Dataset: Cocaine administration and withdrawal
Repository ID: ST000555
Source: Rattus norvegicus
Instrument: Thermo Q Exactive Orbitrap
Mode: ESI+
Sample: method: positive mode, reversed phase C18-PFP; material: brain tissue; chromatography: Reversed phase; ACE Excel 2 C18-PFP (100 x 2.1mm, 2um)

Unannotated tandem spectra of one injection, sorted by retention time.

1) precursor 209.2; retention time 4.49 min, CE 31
{"mass_to_charge": [133.2, 134.1, 135.1],
 "rel_int": [119, 999, 212]}

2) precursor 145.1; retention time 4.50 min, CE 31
{"mass_to_charge": [85.1, 86.1, 99.1, 103.1, 127.0],
 "rel_int": [999, 66, 50, 55, 604]}

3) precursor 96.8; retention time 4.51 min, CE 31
{"mass_to_charge": [55.2, 68.4, 69.2, 78.8, 97.2],
 "rel_int": [999, 235, 969, 577, 55]}

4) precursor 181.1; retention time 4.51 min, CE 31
{"mass_to_charge": [132.1, 133.1, 134.1, 135.1, 136.1, 149.0, 160.9, 162.1, 163.1],
 "rel_int": [35, 668, 999, 236, 20, 186, 23, 42, 51]}

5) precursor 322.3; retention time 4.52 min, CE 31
{"mass_to_charge": [135.1, 142.3, 152.1, 161.1, 164.2, 181.1, 193.1, 217.1, 245.3, 259.2, 260.2, 263.4, 276.2, 277.3, 278.2, 279.2, 287.2, 304.4, 305.1],
 "rel_int": [22, 36, 102, 54, 26, 24, 135, 22, 20, 208, 39, 29, 999, 184, 163, 27, 51, 42, 109]}

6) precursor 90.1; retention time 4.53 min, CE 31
{"mass_to_charge": [60.8, 61.9, 72.0, 73.2],
 "rel_int": [79, 433, 999, 32]}

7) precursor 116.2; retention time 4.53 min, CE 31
{"mass_to_charge": [70.1, 84.1],
 "rel_int": [999, 148]}

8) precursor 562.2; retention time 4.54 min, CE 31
{"mass_to_charge": [221.2, 229.6, 243.1, 265.2, 270.7, 273.5, 285.7, 291.3, 295.7, 300.2, 305.7, 306.6, 315.0, 328.9, 329.8, 339.6, 349.7, 350.7, 361.6, 372.8, 383.6, 387.9, 398.8, 531.4, 535.7, 542.4, 546.7, 549.2],
 "rel_int": [764, 389, 840, 622, 547, 476, 999, 671, 622, 642, 435, 577, 539, 515, 581, 598, 469, 395, 554, 612, 555, 431, 671, 410, 389, 436, 537, 680]}

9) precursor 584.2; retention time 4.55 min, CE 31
{"mass_to_charge": [199.2, 221.1, 229.6, 243.2, 251.8, 265.1, 273.7, 285.7, 295.5, 300.2, 306.0, 314.8, 317.5, 320.5, 328.8, 335.3, 339.8, 344.1, 349.8, 350.6, 355.0, 364.4, 372.6, 387.9, 553.5, 557.9, 564.6, 568.8],
 "rel_int": [609, 997, 578, 657, 813, 542, 671, 738, 775, 869, 769, 569, 791, 509, 898, 999, 619, 939, 540, 510, 571, 494, 518, 548, 707, 530, 626, 517]}

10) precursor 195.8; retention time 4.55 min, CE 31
{"mass_to_charge": [89.1, 133.1, 134.2, 135.2, 136.2, 137.1, 138.3, 139.1, 149.1, 150.2, 151.1, 152.2, 153.1, 154.1, 163.2, 164.0, 167.1, 168.2, 177.1, 178.1, 179.1, 181.8],
 "rel_int": [46, 34, 28, 34, 35, 102, 51, 31, 48, 54, 230, 34, 45, 176, 269, 999, 54, 39, 176, 193, 59, 29]}

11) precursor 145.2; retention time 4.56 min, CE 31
{"mass_to_charge": [85.1, 86.1, 99.1, 103.2, 127.1],
 "rel_int": [999, 63, 49, 46, 593]}

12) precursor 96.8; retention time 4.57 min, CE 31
{"mass_to_charge": [55.1, 69.1, 79.2],
 "rel_int": [561, 999, 246]}

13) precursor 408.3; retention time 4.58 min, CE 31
{"mass_to_charge": [173.1, 174.2, 253.2, 271.2, 288.2, 289.2, 290.3, 306.2, 307.2, 316.2, 317.3, 334.1, 345.3, 362.2, 363.2, 390.2],
 "rel_int": [273, 27, 77, 32, 156, 56, 34, 411, 73, 148, 32, 100, 89, 999, 216, 28]}

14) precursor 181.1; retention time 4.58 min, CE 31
{"mass_to_charge": [132.3, 133.2, 134.1, 135.1, 138.2, 148.9, 161.0, 162.1, 163.1],
 "rel_int": [55, 639, 999, 207, 21, 216, 23, 40, 64]}

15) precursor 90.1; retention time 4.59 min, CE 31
{"mass_to_charge": [56.8, 61.0, 61.9, 72.1, 73.0, 90.3],
 "rel_int": [39, 114, 506, 999, 27, 21]}

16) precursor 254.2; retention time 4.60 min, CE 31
{"mass_to_charge": [235.2, 237.1],
 "rel_int": [21, 999]}

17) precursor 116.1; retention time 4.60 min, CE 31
{"mass_to_charge": [70.1, 84.1],
 "rel_int": [999, 107]}

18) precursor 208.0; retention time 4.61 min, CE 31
{"mass_to_charge": [133.1, 134.3, 135.2, 138.2, 139.2, 147.1, 148.1, 151.1, 152.2, 153.1, 161.1, 162.1, 163.2, 164.1, 165.2, 166.1, 167.2, 175.0, 176.1, 177.0, 179.1, 180.1, 181.2, 189.1, 190.2, 191.2, 192.2, 193.0],
 "rel_int": [278, 175, 177, 335, 234, 131, 117, 356, 134, 337, 373, 142, 179, 145, 169, 169, 270, 577, 342, 215, 634, 353, 311, 999, 593, 467, 125, 133]}

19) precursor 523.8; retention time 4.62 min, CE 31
{"mass_to_charge": [221.1, 229.6, 243.1, 265.1, 300.1, 306.8, 314.8, 317.8, 328.6, 329.4, 339.8, 344.1, 345.7, 350.7, 354.8, 361.6, 363.5, 372.5, 383.6, 387.9, 389.8, 394.5, 398.6, 416.4, 433.7, 505.0, 508.0, 513.4],
 "rel_int": [483, 351, 328, 303, 393, 311, 303, 520, 773, 449, 711, 355, 320, 687, 696, 400, 350, 999, 382, 387, 390, 419, 405, 671, 290, 314, 323, 361]}

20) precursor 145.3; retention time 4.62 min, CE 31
{"mass_to_charge": [85.1, 86.1, 99.2, 103.1, 127.1],
 "rel_int": [999, 58, 38, 48, 491]}

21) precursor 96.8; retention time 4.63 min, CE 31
{"mass_to_charge": [53.0, 55.2, 69.2, 70.0, 78.1, 79.0],
 "rel_int": [48, 836, 999, 45, 24, 435]}

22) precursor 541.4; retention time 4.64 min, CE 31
{"mass_to_charge": [221.1, 243.1, 251.7, 270.9, 295.6, 300.2, 306.1, 314.7, 317.6, 320.5, 328.6, 335.3, 339.6, 349.9, 350.8, 355.0, 357.7, 361.7, 363.3, 372.1, 372.8, 381.0, 383.5, 389.8, 394.7, 398.6, 416.1, 516.9],
 "rel_int": [408, 464, 472, 381, 686, 330, 425, 373, 565, 346, 900, 336, 800, 340, 832, 379, 336, 999, 342, 428, 905, 946, 624, 665, 592, 768, 397, 381]}

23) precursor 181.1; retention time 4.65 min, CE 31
{"mass_to_charge": [132.3, 133.2, 134.1, 135.1, 136.1, 149.0, 162.1, 163.1],
 "rel_int": [60, 637, 999, 241, 20, 222, 48, 63]}

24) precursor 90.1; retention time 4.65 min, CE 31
{"mass_to_charge": [60.7, 61.9, 72.1, 73.1, 90.2],
 "rel_int": [128, 539, 999, 47, 35]}

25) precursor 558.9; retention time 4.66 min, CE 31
{"mass_to_charge": [199.0, 221.1, 243.0, 251.6, 265.0, 270.8, 285.4, 295.7, 300.1, 306.8, 314.8, 317.8, 328.6, 329.4, 335.2, 339.5, 343.9, 350.6, 358.9, 361.8, 372.3, 381.2, 383.6, 389.7, 394.4, 398.7, 420.8, 425.0],
 "rel_int": [339, 539, 424, 300, 460, 373, 999, 493, 354, 441, 505, 522, 709, 546, 332, 860, 439, 472, 317, 699, 598, 350, 463, 328, 414, 468, 331, 353]}

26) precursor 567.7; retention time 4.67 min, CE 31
{"mass_to_charge": [221.1, 222.2, 243.3, 265.1, 270.9, 273.6, 285.5, 300.2, 306.8, 314.9, 317.6, 324.4, 328.7, 329.5, 335.2, 339.7, 344.2, 350.4, 354.6, 361.7, 372.4, 373.0, 380.9, 383.6, 394.5, 398.5, 407.3, 416.3],
 "rel_int": [495, 635, 499, 347, 440, 370, 412, 446, 616, 565, 501, 350, 690, 374, 398, 745, 766, 456, 353, 642, 999, 352, 376, 555, 539, 396, 362, 463]}

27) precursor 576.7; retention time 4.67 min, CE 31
{"mass_to_charge": [221.1, 243.0, 251.6, 300.2, 306.8, 314.9, 317.8, 320.6, 328.6, 339.7, 344.0, 350.7, 354.7, 361.8, 363.2, 372.5, 376.9, 381.0, 383.7, 390.0, 393.2, 398.7, 407.4, 416.3, 424.9, 433.8, 552.2, 560.7],
 "rel_int": [605, 570, 352, 434, 342, 461, 696, 404, 808, 834, 336, 905, 592, 999, 405, 718, 520, 389, 580, 528, 495, 566, 345, 339, 342, 335, 323, 429]}

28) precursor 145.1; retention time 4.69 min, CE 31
{"mass_to_charge": [85.1, 86.1, 99.1, 103.2, 127.0],
 "rel_int": [999, 58, 41, 45, 533]}

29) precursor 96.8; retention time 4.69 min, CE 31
{"mass_to_charge": [55.1, 67.1, 69.2, 79.1, 97.1],
 "rel_int": [582, 109, 999, 229, 75]}

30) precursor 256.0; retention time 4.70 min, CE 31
{"mass_to_charge": [239.2],
 "rel_int": [999]}
